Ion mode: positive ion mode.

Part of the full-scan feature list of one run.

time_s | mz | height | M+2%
352 | 158.003 | 1.4e1 | -
353 | 237.964 | 4.7e1 | -
353 | 233.985 | 2.9e1 | -
354 | 775.225 | 3.3e1 | -
354 | 186.955 | 2.6e1 | -
354 | 112.018 | 2.6e1 | -
354 | 139.041 | 4.1e1 | -
354 | 121.027 | 2.4e1 | -
355 | 250.989 | 1.0e1 | -
355 | 358.147 | 4.6e1 | -
355 | 154.990 | 2.3e1 | -
355 | 100.510 | 1.7e1 | -
356 | 659.211 | 2.0e1 | -
357 | 703.278 | 1.2e1 | -
357 | 1127.021 | 8.1e0 | -
358 | 186.961 | 5.2e1 | -
358 | 112.019 | 2.8e1 | -
358 | 182.991 | 1.4e1 | -
358 | 741.204 | 1.2e1 | -
358 | 111.523 | 1.0e1 | -
359 | 1478.606 | 7.1e0 | -
359 | 159.969 | 1.3e1 | -
360 | 1484.084 | 7.6e0 | -
360 | 158.003 | 1.7e1 | -
360 | 102.095 | 7.1e0 | -
361 | 100.508 | 1.6e1 | -
361 | 469.117 | 2.8e1 | -
361 | 145.935 | 1.3e1 | -
361 | 130.012 | 1.1e1 | -
362 | 599.126 | 1.8e1 | -
362 | 115.967 | 1.9e1 | -
363 | 112.014 | 3.0e1 | -
363 | 184.990 | 1.2e1 | -
363 | 117.962 | 6.2e0 | -
364 | 527.154 | 1.7e1 | -
364 | 632.174 | 7.5e0 | -
365 | 186.958 | 4.9e1 | -
365 | 111.983 | 1.8e1 | -
365 | 112.520 | 9.1e0 | -
366 | 171.999 | 1.9e1 | -
